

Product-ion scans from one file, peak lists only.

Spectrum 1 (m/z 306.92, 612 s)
+++ (above 30% of base peak)	102.96
++ (5-30%)	112.99; 170.94; 242.99; 266.99; 306.98

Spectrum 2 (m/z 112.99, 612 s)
+++ (above 30% of base peak)	69.00
++ (5-30%)	112.99

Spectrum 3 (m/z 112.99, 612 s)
+++ (above 30% of base peak)	69.00
++ (5-30%)	112.99

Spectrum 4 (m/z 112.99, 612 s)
+++ (above 30% of base peak)	112.99

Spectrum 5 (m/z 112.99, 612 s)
+++ (above 30% of base peak)	69.00
++ (5-30%)	112.99

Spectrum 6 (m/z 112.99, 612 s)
+++ (above 30% of base peak)	69.00
++ (5-30%)	112.99

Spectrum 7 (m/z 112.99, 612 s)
+++ (above 30% of base peak)	69.00
++ (5-30%)	112.99

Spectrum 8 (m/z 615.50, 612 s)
+++ (above 30% of base peak)	216.92; 589.48; 590.48
++ (5-30%)	218.92; 591.49; 615.50

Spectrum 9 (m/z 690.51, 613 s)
+++ (above 30% of base peak)	549.49
++ (5-30%)	57.07; 81.07; 95.09; 690.51
+ (below 5%)	69.07; 71.09

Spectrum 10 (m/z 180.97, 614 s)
+++ (above 30% of base peak)	112.99
++ (5-30%)	180.99
+ (below 5%)	69.00; 86.99

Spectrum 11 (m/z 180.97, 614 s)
+++ (above 30% of base peak)	112.99; 180.99
++ (5-30%)	69.00; 86.99; 108.99

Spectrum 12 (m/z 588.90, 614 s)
+++ (above 30% of base peak)	180.97; 248.96; 316.95; 384.94; 452.92; 520.91; 588.90
++ (5-30%)	317.95
+ (below 5%)	249.96; 385.94; 453.93

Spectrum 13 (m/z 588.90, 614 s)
+++ (above 30% of base peak)	112.99; 248.96; 316.95
++ (5-30%)	180.97; 384.94; 452.92

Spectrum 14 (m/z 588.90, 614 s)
+++ (above 30% of base peak)	112.99; 248.96; 316.95; 452.92
++ (5-30%)	180.97; 384.94

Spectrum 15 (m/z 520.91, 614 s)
+++ (above 30% of base peak)	180.97; 248.96; 316.95; 384.94; 452.92; 520.91
++ (5-30%)	317.95
+ (below 5%)	249.96; 385.94; 453.93

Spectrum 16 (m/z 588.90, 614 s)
+++ (above 30% of base peak)	112.99; 248.96; 316.95
++ (5-30%)	180.97; 384.94; 452.92

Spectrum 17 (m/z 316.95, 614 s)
+++ (above 30% of base peak)	112.99; 316.98
++ (5-30%)	180.97

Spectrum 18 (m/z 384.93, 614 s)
+++ (above 30% of base peak)	112.99; 248.96
++ (5-30%)	180.97; 316.95

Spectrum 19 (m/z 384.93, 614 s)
+++ (above 30% of base peak)	112.99; 248.96; 384.97
++ (5-30%)	180.97

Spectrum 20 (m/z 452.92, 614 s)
+++ (above 30% of base peak)	112.99; 248.96; 316.95
++ (5-30%)	180.97
+ (below 5%)	384.94

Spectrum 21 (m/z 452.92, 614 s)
+++ (above 30% of base peak)	112.99; 248.96; 316.95; 452.98
++ (5-30%)	180.97

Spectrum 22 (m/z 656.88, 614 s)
+++ (above 30% of base peak)	112.99; 115.92; 116.93
++ (5-30%)	99.93; 100.93; 116.92; 144.92; 180.97; 248.96; 316.95; 384.94; 452.92; 520.91; 588.90

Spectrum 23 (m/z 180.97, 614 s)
+++ (above 30% of base peak)	86.99; 112.99; 180.99
++ (5-30%)	69.00; 108.99

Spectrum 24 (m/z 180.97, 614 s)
+++ (above 30% of base peak)	112.99
++ (5-30%)	86.99; 180.84; 180.99

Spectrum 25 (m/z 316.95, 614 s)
+++ (above 30% of base peak)	112.99; 316.98
++ (5-30%)	180.97

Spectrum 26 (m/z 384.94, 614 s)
+++ (above 30% of base peak)	112.99; 248.96; 384.97
++ (5-30%)	180.97

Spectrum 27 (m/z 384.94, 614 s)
+++ (above 30% of base peak)	112.99; 248.96; 384.97
++ (5-30%)	180.97

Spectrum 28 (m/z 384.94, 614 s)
+++ (above 30% of base peak)	112.99; 248.96
++ (5-30%)	180.97

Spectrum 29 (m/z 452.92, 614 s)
+++ (above 30% of base peak)	112.99; 180.97; 248.96; 316.95
++ (5-30%)	452.98

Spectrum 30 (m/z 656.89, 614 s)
+++ (above 30% of base peak)	112.99; 248.96; 316.95; 384.94
++ (5-30%)	180.97; 452.92; 520.91

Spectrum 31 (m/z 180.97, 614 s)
+++ (above 30% of base peak)	180.97

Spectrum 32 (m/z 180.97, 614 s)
+++ (above 30% of base peak)	69.00; 86.99; 112.99; 180.99
++ (5-30%)	108.99

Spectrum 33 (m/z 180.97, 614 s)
+++ (above 30% of base peak)	112.99; 180.99
++ (5-30%)	69.00; 86.99; 108.99; 180.84

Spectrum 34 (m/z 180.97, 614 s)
+++ (above 30% of base peak)	112.99
++ (5-30%)	136.91; 180.84; 180.99

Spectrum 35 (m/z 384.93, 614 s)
+++ (above 30% of base peak)	112.99; 248.96
++ (5-30%)	180.97; 384.97

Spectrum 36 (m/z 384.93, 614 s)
+++ (above 30% of base peak)	112.99; 248.96; 384.97
++ (5-30%)	180.97

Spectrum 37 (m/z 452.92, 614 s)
+++ (above 30% of base peak)	112.99; 248.96; 316.95
++ (5-30%)	180.97; 384.93

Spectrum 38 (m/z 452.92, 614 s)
+++ (above 30% of base peak)	112.99; 180.97; 248.96; 316.95; 452.98

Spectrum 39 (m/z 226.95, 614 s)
+++ (above 30% of base peak)	216.92; 226.95
++ (5-30%)	218.92

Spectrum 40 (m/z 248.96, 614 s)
+++ (above 30% of base peak)	112.99

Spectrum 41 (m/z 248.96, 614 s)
+++ (above 30% of base peak)	112.99

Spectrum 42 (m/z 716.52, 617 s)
+++ (above 30% of base peak)	281.25; 716.52
++ (5-30%)	255.23
+ (below 5%)	104.95; 253.22; 308.92; 444.89; 580.87

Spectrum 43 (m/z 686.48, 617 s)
+++ (above 30% of base peak)	253.22; 686.48

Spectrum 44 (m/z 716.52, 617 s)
+++ (above 30% of base peak)	281.25; 716.52
++ (5-30%)	255.23
+ (below 5%)	104.95; 253.22; 308.92; 444.89; 580.87

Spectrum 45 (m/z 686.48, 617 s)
+++ (above 30% of base peak)	253.22; 686.48

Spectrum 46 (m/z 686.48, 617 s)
+++ (above 30% of base peak)	686.48

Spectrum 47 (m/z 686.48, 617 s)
+++ (above 30% of base peak)	253.22; 686.48

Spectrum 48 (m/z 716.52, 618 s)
+++ (above 30% of base peak)	281.25; 716.52
++ (5-30%)	255.23
+ (below 5%)	104.95; 253.22; 308.92; 444.89; 580.87

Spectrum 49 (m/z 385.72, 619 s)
+++ (above 30% of base peak)	172.96; 182.99; 184.99; 205.02
++ (5-30%)	139.00; 144.98; 163.99; 174.95; 174.96; 186.98; 207.02; 209.01; 223.99; 385.72

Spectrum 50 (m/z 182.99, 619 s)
+++ (above 30% of base peak)	72.94; 113.96; 131.97; 141.96; 159.97
++ (5-30%)	56.94; 88.93; 90.95; 130.97; 148.98; 154.99; 182.98
+ (below 5%)	99.95; 106.94

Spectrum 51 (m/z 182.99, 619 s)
+++ (above 30% of base peak)	72.94; 113.96; 131.97; 141.96; 159.97
++ (5-30%)	56.94; 88.93; 89.94; 90.95; 118.97; 130.97; 148.98; 154.99; 182.99

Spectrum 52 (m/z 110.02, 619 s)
+++ (above 30% of base peak)	87.00
++ (5-30%)	78.00; 96.01; 98.51

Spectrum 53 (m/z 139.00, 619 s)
+++ (above 30% of base peak)	56.97

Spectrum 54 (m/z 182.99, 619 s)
+++ (above 30% of base peak)	72.94; 113.96; 131.97; 141.96; 159.97
++ (5-30%)	56.94; 88.93; 89.94; 90.95; 130.97; 148.98; 182.99
+ (below 5%)	99.95; 154.99

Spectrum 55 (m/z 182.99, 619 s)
+++ (above 30% of base peak)	72.94; 113.96; 131.97; 141.96; 159.97
++ (5-30%)	56.94; 88.93; 90.95; 118.97; 130.97; 141.98; 148.98; 154.99; 182.99

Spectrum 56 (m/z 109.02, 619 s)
+++ (above 30% of base peak)	86.01

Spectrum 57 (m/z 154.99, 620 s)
+++ (above 30% of base peak)	72.94; 113.96; 131.97
++ (5-30%)	90.95; 154.99

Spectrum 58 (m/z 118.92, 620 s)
+++ (above 30% of base peak)	118.93
++ (5-30%)	101.92

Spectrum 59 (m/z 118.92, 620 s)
+++ (above 30% of base peak)	118.92

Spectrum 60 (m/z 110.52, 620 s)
+++ (above 30% of base peak)	87.00; 88.00; 97.01
++ (5-30%)	78.00; 87.51; 96.01; 98.51; 99.51

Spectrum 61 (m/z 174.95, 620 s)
+++ (above 30% of base peak)	133.93; 151.94
++ (5-30%)	84.96; 92.90; 92.90; 169.95; 174.96
+ (below 5%)	116.97

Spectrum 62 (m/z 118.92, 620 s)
+++ (above 30% of base peak)	115.92; 116.93
++ (5-30%)	113.93; 116.92
+ (below 5%)	118.92

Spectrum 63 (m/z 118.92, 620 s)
+++ (above 30% of base peak)	118.92
++ (5-30%)	101.92
+ (below 5%)	118.90

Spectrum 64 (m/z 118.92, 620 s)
+++ (above 30% of base peak)	118.93
++ (5-30%)	101.92

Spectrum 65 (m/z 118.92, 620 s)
+++ (above 30% of base peak)	118.92

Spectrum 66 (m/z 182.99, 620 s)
+++ (above 30% of base peak)	72.94; 113.96; 131.97; 141.96; 159.97
++ (5-30%)	56.94; 88.93; 90.95; 108.96; 130.97; 148.98; 154.99; 155.97; 182.99

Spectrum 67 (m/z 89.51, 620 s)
+++ (above 30% of base peak)	89.51
++ (5-30%)	88.51

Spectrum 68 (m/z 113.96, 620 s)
+++ (above 30% of base peak)	72.94; 90.95
++ (5-30%)	91.00; 108.96; 113.96; 114.09

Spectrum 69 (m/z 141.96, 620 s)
+++ (above 30% of base peak)	141.96
++ (5-30%)	139.96

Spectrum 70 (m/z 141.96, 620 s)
+++ (above 30% of base peak)	56.94; 72.94; 90.95; 113.96; 131.97
++ (5-30%)	88.93; 106.94; 108.96; 118.97; 130.97
+ (below 5%)	55.93; 99.95; 107.95; 125.96

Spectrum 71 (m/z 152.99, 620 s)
+++ (above 30% of base peak)	70.94; 100.51; 111.97; 129.98
++ (5-30%)	70.96; 88.95; 89.00

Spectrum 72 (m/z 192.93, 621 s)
+++ (above 30% of base peak)	90.93
++ (5-30%)	89.93; 192.99

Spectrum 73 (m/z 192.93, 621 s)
+++ (above 30% of base peak)	190.93; 192.93
++ (5-30%)	189.93

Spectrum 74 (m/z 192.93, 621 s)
+++ (above 30% of base peak)	90.93
++ (5-30%)	192.99

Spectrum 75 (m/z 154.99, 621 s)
+++ (above 30% of base peak)	110.02; 111.02; 139.99
++ (5-30%)	89.51; 98.51; 109.02; 110.52; 111.52; 112.02; 113.96; 131.53; 141.98; 154.99
+ (below 5%)	139.00

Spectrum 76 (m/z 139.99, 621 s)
+++ (above 30% of base peak)	116.97
++ (5-30%)	57.94; 74.10; 98.96; 139.99; 140.07

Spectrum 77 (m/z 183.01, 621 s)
+++ (above 30% of base peak)	72.94; 113.96; 131.97; 141.96; 159.97
++ (5-30%)	56.94; 88.93; 89.94; 90.95; 118.97; 130.97; 148.98; 182.99
+ (below 5%)	99.95

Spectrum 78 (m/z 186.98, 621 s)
+++ (above 30% of base peak)	116.95; 117.96; 118.97; 119.98; 134.96; 163.96
++ (5-30%)	76.93; 88.02; 135.97; 141.98; 187.13

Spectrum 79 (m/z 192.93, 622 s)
+++ (above 30% of base peak)	90.93
++ (5-30%)	89.93; 192.99

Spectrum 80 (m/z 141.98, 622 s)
+++ (above 30% of base peak)	56.94; 72.94; 90.95; 113.96; 118.97; 131.97
++ (5-30%)	59.93; 108.96; 130.97

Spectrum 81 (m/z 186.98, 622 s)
+++ (above 30% of base peak)	116.95; 117.96; 118.97; 134.96; 163.96
++ (5-30%)	76.93; 88.02; 94.94; 119.98; 135.97; 141.98; 145.95; 150.96; 152.97

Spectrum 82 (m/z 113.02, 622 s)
+++ (above 30% of base peak)	90.00; 99.01; 113.11
++ (5-30%)	71.94; 89.50; 101.51

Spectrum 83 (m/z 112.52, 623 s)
+++ (above 30% of base peak)	71.95; 89.00; 98.01
++ (5-30%)	71.94; 90.00

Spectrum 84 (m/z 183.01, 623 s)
+++ (above 30% of base peak)	72.94; 113.96; 131.97; 141.96; 159.97
++ (5-30%)	56.94; 88.93; 89.94; 90.95; 118.97; 130.97; 148.98; 182.99
+ (below 5%)	99.95

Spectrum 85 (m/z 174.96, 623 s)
+++ (above 30% of base peak)	133.93; 151.94
++ (5-30%)	92.90; 169.95; 174.95

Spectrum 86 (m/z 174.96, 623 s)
+++ (above 30% of base peak)	133.93; 151.94
++ (5-30%)	92.90; 169.95; 174.95

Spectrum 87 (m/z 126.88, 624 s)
+++ (above 30% of base peak)	123.90; 126.88

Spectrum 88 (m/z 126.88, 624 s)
+++ (above 30% of base peak)	126.88
++ (5-30%)	126.89; 126.90

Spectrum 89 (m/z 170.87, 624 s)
+++ (above 30% of base peak)	170.87

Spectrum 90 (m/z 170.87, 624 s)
+++ (above 30% of base peak)	126.88

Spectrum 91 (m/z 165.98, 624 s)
+++ (above 30% of base peak)	154.99; 156.99
++ (5-30%)	113.96; 115.96; 130.52; 152.99; 158.99; 163.99; 165.98; 165.99
+ (below 5%)	153.99; 155.99
